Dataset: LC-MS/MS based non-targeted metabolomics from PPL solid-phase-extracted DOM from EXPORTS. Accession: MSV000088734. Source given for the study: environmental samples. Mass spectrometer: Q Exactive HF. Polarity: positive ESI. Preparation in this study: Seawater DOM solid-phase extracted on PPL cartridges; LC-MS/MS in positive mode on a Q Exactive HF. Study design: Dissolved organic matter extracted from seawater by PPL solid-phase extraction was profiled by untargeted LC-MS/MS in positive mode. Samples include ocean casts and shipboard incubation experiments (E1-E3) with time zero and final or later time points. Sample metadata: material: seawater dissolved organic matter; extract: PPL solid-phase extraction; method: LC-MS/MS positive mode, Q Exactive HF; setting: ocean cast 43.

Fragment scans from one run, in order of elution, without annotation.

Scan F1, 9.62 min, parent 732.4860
MZ,relative abundance
303.3417,0.06
303.3087,0.06
185.1593,0.35
183.1625,0.62
159.0899,0.05
147.1853,0.11
74.0971,1.00
57.0707,0.04

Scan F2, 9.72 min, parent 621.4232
MZ,relative abundance
621.4147,0.08
185.1596,0.11
183.1625,0.48
147.1861,0.11
74.0971,1.00

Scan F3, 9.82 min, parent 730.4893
MZ,relative abundance
650.4506,0.06
605.4202,0.04
303.3380,0.06
292.2286,0.05
216.8793,0.23
185.1605,0.16
183.1624,0.77
147.1859,0.15
74.0970,1.00

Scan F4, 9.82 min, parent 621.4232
MZ,relative abundance
621.4153,0.10
303.3336,0.04
219.1117,0.12
185.1588,0.10
183.1624,0.29
147.1854,0.07
74.0971,1.00

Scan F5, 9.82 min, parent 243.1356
MZ,relative abundance
243.1362,1.00
225.1277,0.10
207.1168,0.04
197.1330,0.11
187.1109,0.06
185.1327,0.04
183.1182,0.08
175.0573,0.04
173.1333,0.08
173.0963,0.05
159.1175,0.08
157.1015,0.07
155.0851,0.05
145.1013,0.07
123.0446,0.06
105.0707,0.04
95.0858,0.06
95.0496,0.04
93.0704,0.05
69.0707,0.05

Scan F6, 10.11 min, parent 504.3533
MZ,relative abundance
504.3596,0.33
410.9518,0.06
401.4944,0.05
303.3498,0.05
303.3163,0.07
276.7440,0.05
216.9583,0.06
216.9328,0.26
115.1505,0.05
104.8574,0.05
74.0971,1.00
61.0778,0.05
57.9963,0.04
57.0706,0.10

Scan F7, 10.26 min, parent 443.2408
MZ,relative abundance
443.2346,0.18
385.1772,0.08
315.1205,0.80
225.9960,0.06
219.9196,0.16
217.1049,1.00
80.0326,0.05
74.0971,0.32
60.0483,0.05

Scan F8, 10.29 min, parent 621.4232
MZ,relative abundance
303.3469,0.04
185.1593,0.14
183.1624,0.58
147.1854,0.10
74.0971,1.00

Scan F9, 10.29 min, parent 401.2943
MZ,relative abundance
312.2982,0.06
303.3307,0.05
216.9859,0.12
183.1629,0.13
147.1859,0.05
74.0971,1.00
57.0708,0.04

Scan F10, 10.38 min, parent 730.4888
MZ,relative abundance
303.3409,0.05
216.8835,0.18
185.1596,0.16
183.1625,0.77
147.1855,0.13
74.0971,1.00

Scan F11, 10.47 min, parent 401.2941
MZ,relative abundance
343.2224,0.04
312.2982,0.09
183.1629,0.13
74.0971,1.00

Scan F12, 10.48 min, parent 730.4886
MZ,relative abundance
185.1597,0.12
183.1625,0.67
147.1855,0.09
74.0971,1.00

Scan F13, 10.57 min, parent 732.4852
MZ,relative abundance
403.2900,0.04
294.2255,0.05
292.2281,0.05
185.1593,0.41
183.1624,0.89
147.1855,0.15
74.0971,1.00

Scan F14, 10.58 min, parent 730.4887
MZ,relative abundance
292.2281,0.04
255.2312,0.09
217.0683,0.07
185.1594,0.19
183.1625,0.93
147.1855,0.15
74.0971,1.00

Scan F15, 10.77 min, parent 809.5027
MZ,relative abundance
809.5026,0.22
425.2154,0.06
371.2939,0.27
169.0476,0.05
74.0971,1.00

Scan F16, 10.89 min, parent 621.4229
MZ,relative abundance
185.1594,0.11
183.1624,0.49
147.1857,0.10
74.0970,1.00

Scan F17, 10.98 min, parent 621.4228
MZ,relative abundance
185.1594,0.13
183.1625,0.54
147.1858,0.10
74.0971,1.00

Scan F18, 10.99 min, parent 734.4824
MZ,relative abundance
185.1594,0.44
183.1624,0.51
147.1858,0.11
74.0971,1.00

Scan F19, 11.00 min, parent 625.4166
MZ,relative abundance
185.1595,0.43
183.1626,0.28
147.1855,0.11
74.0971,1.00

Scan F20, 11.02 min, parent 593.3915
MZ,relative abundance
303.3449,0.05
185.1594,0.12
183.1625,0.39
147.1861,0.07
74.0971,1.00

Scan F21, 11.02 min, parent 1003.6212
MZ,relative abundance
405.2839,0.06
403.2910,0.28
401.2943,0.24
294.2260,0.07
292.2282,0.06
185.1598,0.25
183.1627,1.00
147.1855,0.15
123.9819,0.04
74.0971,0.74

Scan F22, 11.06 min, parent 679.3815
MZ,relative abundance
352.1838,0.07
350.1852,0.08
303.3365,0.06
243.1177,0.08
241.1206,0.17
205.1446,0.17
185.1597,0.07
183.1625,0.26
147.1853,0.04
134.0524,0.20
132.0552,1.00
96.0788,0.08
74.0971,0.74

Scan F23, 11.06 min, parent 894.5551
MZ,relative abundance
403.2914,0.22
401.2946,0.16
294.2259,0.04
292.2281,0.07
185.1595,0.36
183.1624,1.00
147.1857,0.18
74.0971,0.88

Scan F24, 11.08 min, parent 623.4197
MZ,relative abundance
185.1594,0.23
183.1625,0.35
147.1858,0.09
74.0971,1.00

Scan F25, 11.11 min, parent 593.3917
MZ,relative abundance
303.3306,0.05
185.1595,0.08
183.1622,0.39
147.1860,0.10
75.1004,0.04
74.0970,1.00

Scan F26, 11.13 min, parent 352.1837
MZ,relative abundance
303.3395,0.09
225.7801,0.05
134.0523,0.30
132.0551,0.43
96.0789,0.17
74.0970,1.00

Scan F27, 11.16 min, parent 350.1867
MZ,relative abundance
132.0553,0.64
96.0788,0.18
74.0971,1.00

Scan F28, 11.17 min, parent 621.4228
MZ,relative abundance
185.1593,0.12
183.1624,0.52
147.1856,0.09
74.0970,1.00

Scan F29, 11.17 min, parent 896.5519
MZ,relative abundance
405.2889,0.08
403.2904,0.16
401.2938,0.05
294.2243,0.05
217.9923,0.07
185.1594,0.28
183.1624,0.48
147.1856,0.11
75.1004,0.07
74.0971,1.00

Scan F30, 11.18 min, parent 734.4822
MZ,relative abundance
185.1594,0.48
183.1624,0.50
147.1855,0.13
74.0971,1.00

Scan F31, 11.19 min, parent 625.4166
MZ,relative abundance
185.1594,0.37
183.1625,0.26
147.1856,0.09
74.0971,1.00

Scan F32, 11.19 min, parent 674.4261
MZ,relative abundance
303.3252,0.04
217.8616,0.08
185.1595,0.18
183.1624,0.77
147.1858,0.12
74.0970,1.00

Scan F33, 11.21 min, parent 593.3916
MZ,relative abundance
303.3377,0.10
185.1591,0.10
183.1624,0.45
147.1854,0.10
74.0971,1.00

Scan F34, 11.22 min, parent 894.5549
MZ,relative abundance
403.2907,0.18
401.2936,0.13
294.2256,0.05
292.2285,0.07
185.1593,0.32
183.1624,0.96
147.1857,0.19
74.0970,1.00

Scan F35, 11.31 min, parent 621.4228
MZ,relative abundance
185.1594,0.12
183.1624,0.56
147.1857,0.10
74.0971,1.00

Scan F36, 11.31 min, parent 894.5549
MZ,relative abundance
405.2875,0.05
403.2903,0.32
401.2927,0.20
294.2266,0.07
292.2282,0.09
185.1594,0.37
183.1623,1.00
147.1857,0.17
74.0970,0.91

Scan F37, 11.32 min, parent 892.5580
MZ,relative abundance
403.2919,0.13
401.2931,0.22
292.2277,0.07
185.1601,0.11
183.1624,1.00
147.1859,0.13
74.0971,0.77

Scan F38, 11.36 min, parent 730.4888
MZ,relative abundance
292.2291,0.05
217.0526,0.05
185.1595,0.15
183.1624,0.90
147.1857,0.13
74.0971,1.00

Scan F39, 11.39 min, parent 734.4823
MZ,relative abundance
217.1853,0.07
217.1582,0.04
185.1593,0.32
183.1624,0.35
147.1858,0.07
74.0971,1.00
57.0705,0.05

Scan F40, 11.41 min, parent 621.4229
MZ,relative abundance
217.2262,0.04
185.1592,0.15
183.1624,0.60
147.1858,0.10
74.0970,1.00
